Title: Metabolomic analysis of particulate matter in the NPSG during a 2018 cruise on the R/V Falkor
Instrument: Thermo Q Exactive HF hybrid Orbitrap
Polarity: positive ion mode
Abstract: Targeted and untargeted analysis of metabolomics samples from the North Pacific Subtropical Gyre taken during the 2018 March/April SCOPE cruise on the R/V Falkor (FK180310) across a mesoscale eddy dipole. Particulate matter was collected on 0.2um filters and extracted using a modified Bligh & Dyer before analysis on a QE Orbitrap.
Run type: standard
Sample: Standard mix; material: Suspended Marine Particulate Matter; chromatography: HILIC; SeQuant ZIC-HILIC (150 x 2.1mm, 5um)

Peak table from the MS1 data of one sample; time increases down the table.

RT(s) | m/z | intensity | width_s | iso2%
113 | 129.066 | 6.5e4 | 6 | -
113 | 150.103 | 6.2e4 | 95 | -
113 | 137.082 | 5.0e4 | 56 | -
114 | 137.060 | 4.8e4 | 73 | -
115 | 344.281 | 7.0e4 | 16 | -
115 | 297.131 | 5.3e4 | 121 | -
115 | 396.320 | 4.8e4 | 14 | -
115 | 159.117 | 4.6e4 | 8 | -
115 | 196.097 | 3.9e4 | 11 | -
116 | 300.202 | 3.0e5 | 6 | -
116 | 283.175 | 1.8e5 | 6 | -
116 | 380.325 | 9.8e4 | 14 | -
116 | 345.288 | 9.2e4 | 19 | -
116 | 263.089 | 7.2e4 | 8 | -
116 | 385.280 | 7.0e4 | 16 | -
116 | 167.118 | 5.2e4 | 20 | -
116 | 172.105 | 5.1e4 | 4 | -
116 | 312.909 | 4.7e4 | 15 | -
116 | 130.967 | 4.5e4 | 65 | -
116 | 149.014 | 4.0e4 | 5 | -
117 | 143.107 | 6.2e4 | 28 | -
117 | 119.069 | 4.6e4 | 10 | -
119 | 136.076 | 5.3e4 | 52 | -
119 | 401.275 | 4.4e4 | 8 | -
119 | 369.189 | 4.0e4 | 6 | -
119 | 199.181 | 3.9e4 | 6 | -
120 | 226.180 | 3.0e5 | 8 | -
120 | 244.191 | 1.9e5 | 11 | -
120 | 301.115 | 1.1e5 | 8 | -
120 | 269.137 | 1.0e5 | 129 | -
120 | 279.171 | 6.8e4 | 16 | -
120 | 327.179 | 5.9e4 | 299 | -
120 | 192.160 | 5.8e4 | 5 | -
120 | 153.127 | 5.5e4 | 85 | -
120 | 418.244 | 4.9e4 | 31 | -
120 | 346.186 | 4.0e4 | 8 | -
120 | 237.112 | 3.8e4 | 6 | -
120 | 167.107 | 1.8e5 | 467 | -
120 | 188.958 | 1.6e5 | 12 | -
120 | 190.957 | 1.5e5 | 14 | -
120 | 256.175 | 1.4e5 | 6 | -
120 | 397.912 | 1.2e5 | 10 | -
120 | 554.166 | 1.1e5 | 9 | -
120 | 279.890 | 6.7e4 | 20 | -
120 | 277.890 | 5.9e4 | 10 | -
120 | 343.174 | 5.7e4 | 123 | -
120 | 149.931 | 5.1e4 | 6 | -
120 | 196.133 | 5.0e4 | 124 | -
120 | 112.084 | 4.5e4 | 26 | -
120 | 410.239 | 4.4e4 | 18 | -
120 | 192.102 | 4.0e4 | 18 | -
122 | 399.911 | 1.1e5 | 10 | -
122 | 147.931 | 5.9e4 | 11 | -
122 | 177.113 | 5.3e4 | 14 | -
122 | 101.079 | 3.9e4 | 7 | -
122 | 137.107 | 3.8e4 | 10 | -
122 | 245.186 | 1.9e5 | 15 | -
122 | 153.074 | 6.0e4 | 119 | -
122 | 85.065 | 5.9e4 | 65 | -
122 | 295.153 | 4.7e4 | 20 | -
122 | 260.186 | 4.6e4 | 14 | -
122 | 241.003 | 4.2e4 | 13 | -
122 | 185.154 | 3.8e4 | 12 | -
124 | 152.128 | 5.0e4 | 18 | -
125 | 181.122 | 1.8e5 | 462 | -
125 | 195.138 | 1.6e5 | 421 | -
125 | 284.295 | 4.4e4 | 13 | -
125 | 97.040 | 3.8e4 | 6 | -
126 | 385.110 | 1.0e5 | 8 | -
126 | 183.138 | 5.3e4 | 114 | -
126 | 165.102 | 3.8e4 | 8 | -
127 | 212.149 | 8.1e4 | 6 | -
127 | 326.844 | 5.5e4 | 35 | -
127 | 194.887 | 5.1e4 | 98 | -
127 | 266.160 | 4.5e4 | 25 | -
127 | 281.138 | 4.3e4 | 6 | -
127 | 142.054 | 4.0e4 | 11 | -
128 | 302.196 | 1.0e5 | 29 | -
128 | 212.165 | 6.0e4 | 6 | -
128 | 568.203 | 5.2e4 | 4 | -
128 | 230.175 | 4.9e4 | 6 | -
128 | 193.134 | 3.9e4 | 5 | -
129 | 95.050 | 8.2e4 | 72 | -
129 | 225.123 | 5.0e4 | 16 | -
130 | 210.160 | 1.9e5 | 8 | -
130 | 265.155 | 6.1e4 | 6 | -
130 | 287.148 | 6.0e4 | 77 | -
130 | 207.102 | 5.4e4 | 18 | -
130 | 127.112 | 5.3e4 | 18 | -
130 | 173.117 | 5.2e4 | 7 | -
130 | 325.163 | 5.0e4 | 101 | -
130 | 83.050 | 4.6e4 | 40 | -
130 | 264.181 | 4.3e4 | 11 | -
131 | 137.096 | 3.0e5 | 518 | -
131 | 121.101 | 3.0e5 | 534 | -
131 | 234.077 | 2.0e5 | 13 | -
131 | 155.107 | 2.0e5 | 502 | -
131 | 165.091 | 1.9e5 | 331 | -
131 | 286.128 | 1.9e5 | 4 | -
131 | 199.108 | 1.8e5 | 5 | -
